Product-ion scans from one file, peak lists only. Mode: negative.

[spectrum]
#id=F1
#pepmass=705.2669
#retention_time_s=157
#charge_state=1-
78.9579;999
87.0074;218
96.9589;803
96.9681;362
148.0007;205
241.1643;276
301.0107;576
418.1971;222
524.7422;203
602.7495;243

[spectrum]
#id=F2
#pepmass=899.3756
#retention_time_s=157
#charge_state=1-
70.8958;180
78.9577;587
92.9269;215
96.9589;218
96.9681;553
103.9705;175
117.0424;180
127.0496;422
128.0334;999
167.0439;323
184.0718;291
203.2037;184
301.0275;691
329.0053;190
554.7891;226
652.4237;202
687.7903;215
896.9326;209

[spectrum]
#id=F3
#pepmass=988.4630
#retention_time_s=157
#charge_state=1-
78.9577;999
96.9691;319
127.0512;381
128.0346;402
134.0457;277
184.7951;269
301.0163;826

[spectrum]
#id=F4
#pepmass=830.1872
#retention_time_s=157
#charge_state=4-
236.0642;198
272.9582;419
294.9371;225
301.0219;541
312.9485;258
339.0774;999
357.0918;299
381.0926;189
408.0135;866
429.9901;326
448.0061;482
461.0603;294
742.3002;175
762.8431;185
1118.4171;168
1458.8474;171
2115.1372;185
2706.0554;198

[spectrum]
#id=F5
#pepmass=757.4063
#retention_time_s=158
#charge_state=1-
78.9577;999
92.9269;273
96.9681;477
170.0934;424
201.1361;315
214.9970;236
215.9068;237
301.0163;758
476.6646;247

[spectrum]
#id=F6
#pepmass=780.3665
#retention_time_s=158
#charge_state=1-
78.9577;999
92.9269;353
93.0443;290
96.9681;572
165.0410;295
301.0107;833
419.2365;310
585.6930;330
716.3814;296

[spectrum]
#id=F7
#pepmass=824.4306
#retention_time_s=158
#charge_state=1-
78.9577;999
93.9694;310
96.9691;600
132.1370;262
184.7870;301
272.8081;254
277.8296;270
301.0107;734
410.2067;373
619.8156;323

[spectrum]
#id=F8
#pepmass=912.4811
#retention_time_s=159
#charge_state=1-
78.9577;796
92.9269;689
96.9681;421
116.9460;375
184.1094;456
200.7905;398
212.1390;329
216.9871;389
301.0219;999
316.1705;372
371.1486;372
414.2227;393
526.1646;343
560.1870;345
635.3074;363
648.5588;357
849.4757;347

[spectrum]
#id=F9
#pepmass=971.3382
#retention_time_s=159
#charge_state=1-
78.9577;999
92.9269;314
96.0087;291
96.9681;609
127.0496;659
128.0346;685
301.0219;730
531.9912;285
854.0123;373
919.6163;337

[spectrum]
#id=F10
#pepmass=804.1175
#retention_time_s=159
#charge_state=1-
78.9576;999
96.9677;146
128.0346;61
134.0457;132
145.0984;91
180.9068;50
198.9161;42
211.0019;194
241.1643;51
294.9425;69
301.0051;74
301.0387;43
312.9478;473
346.0537;114
429.9901;117
448.0049;294
476.8322;35
639.4186;36

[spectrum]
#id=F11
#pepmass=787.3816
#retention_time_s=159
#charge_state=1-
78.9576;999
96.9681;275
134.0457;105
152.9783;71
158.9251;212
184.1094;100
245.8139;82
277.0111;88
301.0051;183
339.0774;156
408.0125;95

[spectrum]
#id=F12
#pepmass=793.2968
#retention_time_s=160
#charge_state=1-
78.9577;999
96.9681;602
127.0496;353
128.0346;956
138.0554;311
184.0718;443
301.0275;873
535.1801;479

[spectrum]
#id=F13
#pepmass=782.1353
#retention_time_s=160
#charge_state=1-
78.9578;999
96.9682;238
134.0458;180
150.9792;170
158.9253;321
174.9783;103
178.9737;100
192.9893;87
241.0719;144
272.9592;55
301.0107;32
328.0468;50
346.0537;35
408.0142;63
426.0170;40
435.0693;47

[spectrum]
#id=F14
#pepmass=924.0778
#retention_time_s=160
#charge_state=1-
78.9578;999
96.9681;516
134.0457;383
180.8624;213
257.1249;215
300.9995;328
301.0331;291
376.8554;190
448.0061;253
689.7114;186
792.7603;185

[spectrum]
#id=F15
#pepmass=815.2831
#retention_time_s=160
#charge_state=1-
75.9188;239
78.9577;999
92.9269;370
94.9242;290
96.9681;426
128.0346;449
230.8453;258
300.9995;420
312.1241;255
398.8018;235
458.7943;264

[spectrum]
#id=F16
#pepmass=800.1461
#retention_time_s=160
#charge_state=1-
78.9578;999
96.9680;448
128.0346;72
134.0457;113
158.9251;182
192.9893;91
241.0719;96
301.0163;225
346.0537;65
435.2450;62
496.8579;60
542.3760;66
737.0739;62

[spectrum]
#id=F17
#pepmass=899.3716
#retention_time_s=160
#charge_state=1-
71.9415;273
78.9577;999
96.9681;585
128.0346;618
134.0457;283
201.0167;245
295.3453;285
301.0107;784
307.9457;254
464.5444;261
547.9236;288
585.6626;277
631.7639;256

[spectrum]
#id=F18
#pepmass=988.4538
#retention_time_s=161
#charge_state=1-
78.9577;883
94.9242;307
96.9681;572
180.1516;274
232.7319;290
301.0163;999
918.3303;324

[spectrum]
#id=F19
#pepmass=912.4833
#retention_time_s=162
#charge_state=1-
74.0235;374
77.9980;345
78.9577;999
96.9681;375
127.0512;337
173.0951;324
300.9995;655
301.0387;564
345.3430;327
401.0427;360
580.4633;357

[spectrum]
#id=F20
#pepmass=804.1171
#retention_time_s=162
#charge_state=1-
74.0742;44
78.9578;999
96.9681;191
134.0457;89
145.0965;68
198.9161;48
210.9993;173
294.9371;85
300.9939;52
301.0331;168
312.9495;357
326.0401;46
330.3419;54
346.0537;132
429.9901;138
448.0098;192

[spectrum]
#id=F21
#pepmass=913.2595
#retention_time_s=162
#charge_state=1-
78.9577;905
90.0893;332
96.9681;636
128.0346;508
184.1094;481
198.8920;355
301.0107;999
317.7273;354
544.8387;310

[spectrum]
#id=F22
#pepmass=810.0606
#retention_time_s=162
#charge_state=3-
197.8632;289
301.0163;868
339.0774;999
351.0625;301
408.0125;519
429.9997;468
461.0497;329
529.9423;376
551.1459;447
614.3849;285
669.1434;285
709.1093;339
779.2530;351
792.0659;576
1120.1458;284
1200.8042;291
1276.2352;339
2243.0520;330

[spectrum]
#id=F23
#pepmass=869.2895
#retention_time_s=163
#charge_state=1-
78.9585;764
96.9589;664
96.9681;614
127.0512;385
128.0346;999
301.0331;545
538.7466;265
850.4600;300

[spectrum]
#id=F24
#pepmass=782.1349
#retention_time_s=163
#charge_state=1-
78.9579;999
96.9683;222
128.0346;36
134.0460;162
150.9793;100
158.9254;287
174.9781;49
178.9737;54
192.9898;105
241.0715;136
272.9581;58
301.0219;52
328.0464;41
408.0125;55
426.0265;40
435.0696;33

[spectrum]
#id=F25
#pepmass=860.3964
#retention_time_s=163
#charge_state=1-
78.9577;855
96.9681;655
143.0434;267
145.0965;439
301.0163;999
355.1942;288

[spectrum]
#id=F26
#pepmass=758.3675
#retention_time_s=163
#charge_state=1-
78.9577;999
96.9691;507
103.1311;308
113.0337;444
128.0346;329
134.0457;419
301.0051;740
508.8037;360
552.8165;333
572.3079;344
674.7717;361

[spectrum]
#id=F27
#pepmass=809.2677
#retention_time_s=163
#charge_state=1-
57.8902;97
78.9578;999
96.9691;129
128.0346;155
134.0457;150
158.9230;206
300.9995;128
301.0331;271
408.0125;125
456.9537;106
646.9836;100

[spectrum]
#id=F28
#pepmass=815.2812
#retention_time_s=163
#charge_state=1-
78.9577;880
92.9269;305
96.9681;658
127.0496;399
128.0346;942
138.0554;399
166.0609;573
167.0439;611
181.0610;454
184.0718;790
204.0271;393
249.0858;701
301.0107;927
303.0732;378
335.0979;999
353.8542;417
434.1650;546
557.1534;332

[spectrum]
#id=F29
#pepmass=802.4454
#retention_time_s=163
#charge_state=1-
78.9577;999
87.0074;313
96.9681;580
128.0346;346
145.0965;440
301.0275;720
634.6375;252

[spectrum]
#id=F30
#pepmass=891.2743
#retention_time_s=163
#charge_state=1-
78.9577;855
96.9691;777
102.9941;355
128.0346;873
301.0051;999

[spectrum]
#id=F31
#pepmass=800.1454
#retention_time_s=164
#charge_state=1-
78.9576;999
96.9683;443
127.0512;76
134.0474;145
134.1357;68
150.9791;77
158.9251;149
241.0719;84
301.0387;190
590.9628;93

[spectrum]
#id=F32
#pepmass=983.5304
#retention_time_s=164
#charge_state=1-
78.9577;999
92.9269;422
96.9589;322
96.9681;658
203.2099;281
301.0051;445
334.3550;320
373.3150;284

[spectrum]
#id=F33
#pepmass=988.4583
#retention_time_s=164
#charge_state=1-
78.9577;951
96.9681;838
127.0496;446
128.0346;662
301.0107;999
328.8004;365
359.1581;331

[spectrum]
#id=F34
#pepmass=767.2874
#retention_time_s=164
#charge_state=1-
78.9577;999
90.9473;93
96.9681;324
102.8495;101
128.0346;127
134.0457;165
158.9230;261
201.0688;107
239.8909;102
300.9995;149
301.0331;178
497.1790;116

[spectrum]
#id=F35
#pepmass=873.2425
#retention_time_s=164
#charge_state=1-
63.9402;318
78.9577;999
80.9640;361
92.9269;704
96.9681;722
121.0650;320
143.1316;335
301.0331;649

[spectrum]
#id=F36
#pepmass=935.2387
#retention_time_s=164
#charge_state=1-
78.9577;999
94.9242;252
96.9589;248
96.9681;739
128.0346;715
301.0219;906
313.7524;275
830.0923;288

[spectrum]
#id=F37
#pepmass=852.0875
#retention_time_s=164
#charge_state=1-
78.9579;999
79.8786;145
96.9681;359
110.8670;150
134.0457;170
137.9527;153
301.0163;637
314.8531;177
503.7777;162
801.7501;151

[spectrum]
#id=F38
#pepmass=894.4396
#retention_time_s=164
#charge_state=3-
185.6123;455
301.0331;999
339.1578;454
465.2654;491
508.2866;440
819.0607;500
1860.8655;530
1949.2977;551
2514.6511;563

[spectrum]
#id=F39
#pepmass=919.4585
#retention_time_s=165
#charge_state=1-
70.0775;288
78.9577;999
90.9398;242
92.9269;318
96.9599;245
96.9681;575
128.0346;684
134.0457;298
274.8316;267
301.0051;503
301.0331;304
355.8779;293
375.8678;265
441.5216;276
770.5461;244

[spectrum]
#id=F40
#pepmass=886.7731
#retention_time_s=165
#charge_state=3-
209.0908;184
212.1058;197
297.1572;431
301.0163;515
319.1425;192
326.1729;300
337.1487;620
338.1544;231
411.2253;452
419.7161;354
455.2179;266
482.2678;999
483.2681;266
589.3007;471
589.8079;348
598.3101;300
826.3820;228
1179.6027;638

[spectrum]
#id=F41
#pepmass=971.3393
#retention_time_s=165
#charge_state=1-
78.9577;999
96.9681;900
127.0512;431
128.0346;845
267.1557;474
301.0331;796
334.2632;405
393.2605;386
685.9544;411

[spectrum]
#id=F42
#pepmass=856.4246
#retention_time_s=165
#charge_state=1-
78.9577;659
96.9681;550
102.1111;311
116.9677;338
127.0496;396
128.0346;658
170.0934;355
301.0163;999
721.5553;345
781.8986;397

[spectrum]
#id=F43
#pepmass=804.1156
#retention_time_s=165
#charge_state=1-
78.9577;999
83.0600;93
90.8663;94
92.9259;110
96.9589;131
96.9681;192
134.0457;177
210.9993;167
300.9939;167
301.0331;175
308.9693;91
312.9485;353
429.9901;124
448.0061;187
633.0614;101
672.2388;101

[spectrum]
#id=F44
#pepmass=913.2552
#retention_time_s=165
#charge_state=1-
78.9577;999
92.9269;483
96.9589;350
96.9681;558
127.0512;297
128.0346;577
184.0718;297
301.0275;928
376.9340;292
391.0346;278
472.5025;284
625.6713;287

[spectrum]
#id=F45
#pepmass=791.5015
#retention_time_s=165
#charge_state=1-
78.9577;700
96.9681;423
127.0512;240
226.2280;248
243.7500;257
301.0163;999
339.6546;250

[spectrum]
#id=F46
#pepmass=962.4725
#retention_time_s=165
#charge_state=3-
202.6358;360
253.0964;410
301.0107;999
348.9326;366
533.9197;353
547.8272;379
962.4618;459
966.4167;635
1312.0662;402

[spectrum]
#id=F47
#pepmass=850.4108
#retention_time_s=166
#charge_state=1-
78.9577;999
93.0453;441
96.0087;999
96.9691;756
131.0819;747
232.1080;617
300.9939;819
301.0331;948
505.2863;470
834.8885;430

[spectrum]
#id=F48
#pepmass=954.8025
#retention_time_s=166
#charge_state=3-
224.1385;293
240.1344;205
255.1447;229
256.1451;160
300.9995;236
301.0331;354
313.1150;240
339.1645;344
384.2023;376
402.2101;999
403.2156;304
416.3578;162
446.7769;157
485.2358;214
644.3417;206
944.4164;701
1006.8280;156
1430.6694;189

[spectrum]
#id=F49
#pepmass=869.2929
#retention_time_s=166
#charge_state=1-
74.9713;230
75.0515;222
78.9577;455
96.9589;395
96.9681;300
128.0331;999
145.9161;247
167.0462;297
184.0718;469
237.1543;254
301.0163;636
642.2224;265

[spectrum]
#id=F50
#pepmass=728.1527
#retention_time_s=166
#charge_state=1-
78.9576;999
94.9242;44
96.9679;191
127.0496;47
134.0457;75
138.8740;32
158.9251;127
208.0366;57
253.2607;33
272.9533;46
301.0051;95
339.0774;109
346.0537;72
381.0926;69
408.0125;84
416.8051;32
461.0603;56
681.6736;32

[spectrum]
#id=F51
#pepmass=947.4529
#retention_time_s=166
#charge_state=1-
78.9577;972
96.9681;837
127.0512;321
128.0346;593
167.0439;376
239.1229;345
300.9883;569
301.0275;999
338.2479;330
619.1205;329
646.1364;287

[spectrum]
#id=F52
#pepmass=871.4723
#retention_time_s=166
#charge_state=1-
78.9577;918
82.9674;365
96.9681;714
128.0331;545
277.0062;407
300.9939;475
301.0331;999
515.3344;417
835.9771;444

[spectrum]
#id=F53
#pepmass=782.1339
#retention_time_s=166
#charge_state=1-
78.9578;999
94.9242;42
96.9682;270
128.0331;35
134.0458;147
150.9791;74
158.9252;262
174.9781;44
178.9737;44
184.8059;32
192.9893;76
241.0723;156
272.9581;46
300.9995;50
301.0331;49
328.0464;41
408.0125;59
426.0171;35

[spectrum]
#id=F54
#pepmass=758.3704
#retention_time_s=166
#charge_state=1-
78.9577;999
92.9269;313
96.0076;398
96.9681;350
113.0337;373
127.0496;350
128.0331;329
145.9767;273
161.0431;294
222.1240;421
240.1384;441
301.0219;899
381.4283;286
453.1915;274
582.2842;368

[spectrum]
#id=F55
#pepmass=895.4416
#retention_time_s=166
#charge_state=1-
62.9384;299
69.0326;316
78.9577;999
92.9269;353
96.9681;781
113.0698;646
128.0346;759
211.1178;390
300.9939;500
301.0331;854
480.0114;403
636.5641;383

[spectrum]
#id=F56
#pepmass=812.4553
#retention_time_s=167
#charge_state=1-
78.9577;999
92.9269;395
96.9691;481
97.0748;263
100.9633;229
116.0698;528
119.0638;257
301.0051;546
305.2485;252
467.1891;269

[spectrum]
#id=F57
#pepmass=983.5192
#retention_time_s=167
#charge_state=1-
78.9577;999
88.0394;706
92.9269;501
94.9858;385
96.9681;805
128.0346;454
137.0165;400
145.0608;466
161.8889;361
184.1094;454
262.9724;399
301.0331;858
485.2702;475

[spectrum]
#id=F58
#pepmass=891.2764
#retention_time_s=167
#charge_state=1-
78.9577;742
96.9691;677
128.0331;529
256.1187;325
301.0219;999
462.7014;352

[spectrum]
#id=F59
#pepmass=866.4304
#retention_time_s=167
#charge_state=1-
78.9577;999
96.9691;407
241.1643;696
243.2280;322
301.0051;926
301.0443;545
322.3430;329
383.0649;313

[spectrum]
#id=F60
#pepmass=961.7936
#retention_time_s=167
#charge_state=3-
239.0594;368
301.0331;999
312.7644;373
316.8899;381
384.2104;435
402.2092;463
444.1727;405
966.3844;657
982.0197;385
2830.8013;469

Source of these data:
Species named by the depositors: Rattus norvegicus
MS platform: Thermo Q Exactive HF-X Orbitrap
This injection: method: negative ion mode, reversed phase HSS T3; material: Rat H9C2 cell line; chromatography: Reversed phase; ACQUITY UPLC HSS T3 (100 x 2.1mm,1.8um)
Title: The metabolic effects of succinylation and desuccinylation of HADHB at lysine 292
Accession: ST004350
